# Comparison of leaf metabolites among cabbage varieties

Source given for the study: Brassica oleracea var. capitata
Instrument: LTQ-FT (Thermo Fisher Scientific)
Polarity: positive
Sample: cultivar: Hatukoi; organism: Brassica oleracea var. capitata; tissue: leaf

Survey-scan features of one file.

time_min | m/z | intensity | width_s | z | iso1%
14.80 | 465.063 | 3.4e4 | 9 | - | -
14.80 | 385.096 | 1.9e4 | 9 | - | -
14.80 | 294.264 | 1.4e4 | 29 | - | -
14.80 | 1073.336 | 1.2e4 | 10 | - | -
14.80 | 559.001 | 1.1e4 | 11 | - | -
14.80 | 566.069 | 1.0e4 | 8 | - | -
14.80 | 1102.623 | 7.2e3 | 100 | - | -
14.80 | 252.217 | 7.2e3 | 10 | - | -
14.83 | 499.116 | 3.2e4 | 10 | - | -
14.83 | 482.074 | 2.8e4 | 9 | - | -
14.83 | 385.102 | 2.3e4 | 9 | - | -
14.83 | 849.163 | 1.2e4 | 8 | - | -
14.83 | 560.009 | 1.0e4 | 10 | - | -
14.83 | 471.089 | 9.6e3 | 7 | - | -
14.90 | 536.196 | 2.2e4 | 11 | - | -
14.93 | 429.132 | 5.5e4 | 11 | - | -
14.93 | 610.273 | 1.6e4 | 76 | - | -
14.93 | 294.263 | 1.0e4 | 11 | - | -
14.93 | 309.997 | 8.9e3 | 25 | - | -
14.93 | 274.006 | 7.6e3 | 20 | - | -
14.98 | 236.184 | 4.5e4 | 29 | - | -
14.98 | 551.351 | 2.4e4 | 57 | - | -
14.98 | 470.356 | 2.4e4 | 59 | - | -
14.98 | 382.029 | 1.7e4 | 20 | - | -
15.01 | 380.038 | 1.1e4 | 28 | - | -
15.01 | 199.029 | 1.0e4 | 57 | - | -
15.01 | 834.407 | 9.9e3 | 20 | - | -
15.04 | 536.197 | 4.9e4 | 8 | 1 | 30
15.04 | 294.264 | 9.9e3 | 7 | - | -
15.10 | 469.353 | 3.8e4 | 30 | - | -
15.10 | 220.117 | 2.2e4 | 11 | - | -
15.10 | 224.185 | 1.4e4 | 18 | - | -
15.10 | 391.284 | 1.0e4 | 39 | - | -
15.13 | 220.114 | 1.7e4 | 9 | - | -
15.13 | 198.185 | 1.3e4 | 22 | - | -
15.13 | 607.264 | 1.1e4 | 95 | - | -
15.21 | 746.235 | 1.4e4 | 16 | - | -
15.21 | 495.114 | 9.1e3 | 21 | - | -
15.21 | 811.902 | 7.3e3 | 14 | - | -
15.21 | 613.210 | 7.0e3 | 21 | - | -
15.24 | 354.070 | 5.3e4 | 10 | - | -
15.24 | 382.029 | 1.6e4 | 14 | - | -
15.24 | 379.044 | 6.9e3 | 12 | - | -
15.27 | 224.186 | 1.4e4 | 14 | - | -
15.30 | 381.035 | 2.3e4 | 36 | - | -
15.33 | 249.206 | 1.6e4 | 50 | - | -
15.33 | 1125.684 | 9.3e3 | 43 | - | -
15.40 | 503.187 | 2.9e4 | 9 | - | -
15.40 | 641.270 | 1.0e4 | 36 | - | -
15.40 | 539.622 | 9.4e3 | 9 | - | -
15.45 | 381.035 | 2.0e4 | 20 | - | -
15.45 | 612.288 | 7.1e3 | 9 | - | -
15.48 | 566.207 | 1.7e4 | 13 | - | -
15.48 | 195.087 | 7.2e3 | 48 | - | -
15.52 | 142.097 | 8.8e3 | 36 | - | -
15.55 | 158.081 | 1.9e4 | 11 | - | -
15.55 | 199.107 | 1.6e4 | 10 | - | -
15.55 | 223.492 | 9.1e3 | 62 | - | -
15.58 | 1121.728 | 8.7e3 | 20 | - | -
15.61 | 294.264 | 1.2e4 | 29 | - | -
15.61 | 198.185 | 1.2e4 | 21 | - | -
15.61 | 539.617 | 1.1e4 | 29 | - | -
15.61 | 315.155 | 9.6e3 | 13 | - | -
15.66 | 359.749 | 1.0e4 | 23 | - | -
15.69 | 426.099 | 1.6e4 | 9 | - | -
15.69 | 1139.651 | 1.5e4 | 99 | - | -
15.69 | 198.185 | 9.0e3 | 16 | - | -
15.72 | 357.129 | 2.9e4 | 8 | - | -
15.72 | 485.119 | 1.5e4 | 10 | - | -
15.72 | 640.285 | 9.0e3 | 10 | - | -
15.76 | 510.194 | 1.2e4 | 8 | - | -
15.76 | 199.029 | 1.1e4 | 6 | - | -
15.79 | 224.185 | 1.4e4 | 34 | - | -
15.79 | 269.811 | 7.4e3 | 42 | - | -
15.82 | 236.184 | 5.1e4 | 86 | - | -
15.82 | 267.236 | 8.8e3 | 50 | - | -
15.82 | 834.408 | 7.6e3 | 56 | - | -
15.85 | 381.035 | 2.4e4 | 15 | - | -
15.90 | 249.206 | 1.5e4 | 16 | - | -
15.90 | 199.029 | 9.7e3 | 21 | - | -
15.94 | 284.206 | 2.4e4 | 8 | - | -
15.94 | 359.750 | 1.3e4 | 12 | - | -
15.94 | 539.627 | 9.6e3 | 13 | - | -
15.94 | 1102.623 | 8.0e3 | 63 | - | -
15.94 | 284.205 | 7.5e3 | 9 | - | -
15.97 | 256.175 | 4.0e4 | 8 | - | -
15.97 | 359.744 | 8.6e3 | 40 | - | -
15.97 | 1104.705 | 7.7e3 | 35 | - | -
16.03 | 469.353 | 4.7e4 | 54 | - | -
16.03 | 1146.753 | 2.7e4 | 69 | 1 | 80
16.03 | 381.035 | 2.1e4 | 9 | - | -
16.03 | 612.289 | 8.1e3 | 43 | - | -
16.03 | 1101.735 | 7.9e3 | 48 | - | -
16.06 | 198.185 | 1.3e4 | 35 | - | -
16.09 | 392.144 | 3.7e4 | 12 | - | -
16.09 | 551.853 | 1.8e4 | 213 | - | -
16.09 | 382.029 | 1.7e4 | 65 | - | -
16.09 | 308.000 | 1.1e4 | 61 | - | -
16.14 | 392.138 | 2.8e4 | 12 | - | -
16.14 | 224.185 | 1.8e4 | 46 | - | -
16.14 | 391.284 | 1.1e4 | 30 | - | -
16.17 | 324.207 | 1.1e4 | 47 | - | -
16.20 | 381.035 | 2.5e4 | 25 | - | -
16.20 | 342.175 | 2.0e4 | 6 | - | -
16.20 | 610.305 | 7.6e3 | 55 | - | -
16.30 | 810.373 | 4.1e4 | 407 | - | -
16.30 | 812.417 | 1.1e4 | 14 | - | -
16.30 | 142.097 | 9.3e3 | 13 | - | -
16.33 | 266.232 | 4.3e4 | 152 | - | -
16.38 | 324.207 | 9.6e3 | 18 | - | -
16.41 | 551.351 | 2.3e4 | 61 | - | -
16.41 | 249.206 | 1.8e4 | 24 | - | -
16.44 | 810.453 | 8.6e3 | 131 | - | -
16.48 | 356.103 | 2.7e4 | 12 | - | -
16.48 | 610.296 | 1.1e4 | 16 | - | -
16.51 | 236.184 | 5.7e4 | 76 | - | -
16.51 | 448.193 | 4.3e4 | 10 | - | -
16.54 | 380.039 | 1.2e4 | 16 | - | -
16.57 | 372.129 | 3.4e4 | 14 | - | -
16.57 | 198.185 | 1.1e4 | 12 | - | -
16.57 | 495.114 | 1.0e4 | 38 | - | -
16.62 | 726.224 | 4.0e4 | 10 | - | -
16.62 | 963.375 | 2.5e4 | 14 | 1 | 43
16.62 | 987.462 | 1.8e4 | 16 | 2 | 150
16.62 | 425.065 | 1.1e4 | 10 | - | -
16.67 | 381.035 | 2.0e4 | 16 | - | -
16.70 | 469.353 | 5.0e4 | 41 | - | -
16.70 | 540.605 | 8.6e3 | 22 | - | -
16.74 | 198.185 | 1.6e4 | 18 | - | -
16.77 | 810.899 | 3.4e4 | 121 | 1 | 26
16.77 | 207.159 | 8.0e3 | 21 | - | -
16.80 | 1147.756 | 1.5e4 | 17 | - | -
16.80 | 1121.731 | 1.0e4 | 32 | - | -
16.80 | 640.286 | 7.2e3 | 27 | - | -
16.85 | 381.035 | 2.6e4 | 21 | - | -
16.85 | 470.356 | 2.0e4 | 22 | - | -
16.89 | 540.612 | 4.6e4 | 143 | - | -
16.92 | 1123.677 | 4.6e4 | 134 | 1 | 82
16.92 | 541.281 | 1.4e4 | 31 | - | -
16.92 | 612.289 | 8.7e3 | 11 | - | -
16.92 | 810.956 | 7.5e3 | 73 | - | -
16.95 | 379.043 | 7.7e3 | 17 | - | -
16.98 | 382.029 | 1.6e4 | 12 | - | -
16.98 | 607.264 | 9.5e3 | 31 | - | -
17.02 | 327.107 | 2.2e4 | 8 | - | -
17.02 | 308.000 | 1.2e4 | 18 | - | -
17.02 | 223.494 | 9.6e3 | 55 | - | -
17.05 | 1495.793 | 1.2e4 | 23 | - | -
17.05 | 1101.736 | 1.0e4 | 26 | - | -
17.09 | 246.120 | 1.8e4 | 10 | - | -
17.12 | 653.130 | 4.9e4 | 10 | 1 | 30
17.12 | 857.248 | 4.5e4 | 8 | - | -
17.12 | 205.094 | 4.1e4 | 8 | - | -
17.12 | 573.201 | 2.8e4 | 10 | - | -
17.12 | 246.122 | 2.8e4 | 10 | - | -
17.12 | 653.172 | 1.8e4 | 12 | - | -
17.12 | 249.206 | 1.8e4 | 27 | - | -
17.12 | 391.284 | 1.1e4 | 79 | - | -
17.15 | 1118.244 | 3.9e4 | 7 | - | -
17.15 | 1021.262 | 3.5e4 | 7 | - | -
17.15 | 483.106 | 2.1e4 | 21 | - | -
17.15 | 382.029 | 1.9e4 | 45 | - | -
17.15 | 1074.368 | 1.7e4 | 17 | - | -
17.15 | 931.129 | 1.5e4 | 14 | - | -
17.15 | 1118.764 | 8.8e3 | 87 | - | -
17.15 | 484.119 | 7.9e3 | 19 | - | -
17.18 | 1057.342 | 4.3e4 | 19 | 1 | 57
17.18 | 555.053 | 3.4e4 | 19 | - | -
17.18 | 1101.219 | 2.1e4 | 7 | - | -
17.18 | 914.103 | 1.7e4 | 7 | - | -
17.18 | 948.210 | 1.7e4 | 14 | - | -
17.18 | 834.183 | 1.3e4 | 7 | - | -
17.18 | 512.064 | 9.5e3 | 16 | - | -
17.21 | 466.088 | 5.7e4 | 19 | - | -
17.21 | 817.156 | 4.7e4 | 9 | 1 | 33
17.21 | 369.115 | 4.6e4 | 11 | - | -
17.21 | 897.129 | 3.9e4 | 9 | - | -
17.21 | 817.129 | 3.9e4 | 9 | 1 | 28
17.21 | 544.014 | 3.2e4 | 19 | - | -
17.21 | 1034.445 | 3.0e4 | 17 | 2 | 111
17.21 | 369.119 | 2.3e4 | 9 | - | -
17.21 | 198.185 | 1.4e4 | 45 | - | -
17.33 | 381.035 | 2.3e4 | 16 | - | -
17.33 | 324.207 | 1.0e4 | 62 | - | -
17.33 | 239.211 | 9.0e3 | 13 | - | -
17.36 | 266.232 | 3.8e4 | 35 | - | -
17.36 | 199.029 | 7.8e3 | 15 | - | -
17.43 | 1146.753 | 2.5e4 | 22 | 1 | 72
17.43 | 811.878 | 8.3e3 | 76 | - | -
17.49 | 469.353 | 5.1e4 | 79 | - | -
17.54 | 420.150 | 2.5e4 | 9 | - | -
17.54 | 536.196 | 8.7e3 | 18 | - | -
17.54 | 612.289 | 8.7e3 | 20 | - | -
17.54 | 1123.602 | 7.7e3 | 15 | - | -
17.57 | 376.042 | 4.4e4 | 306 | - | -
17.57 | 551.351 | 2.3e4 | 37 | - | -
17.57 | 549.181 | 1.6e4 | 11 | - | -
17.61 | 351.166 | 4.7e4 | 8 | - | -
17.61 | 495.114 | 1.2e4 | 28 | - | -
17.61 | 308.000 | 9.8e3 | 13 | - | -
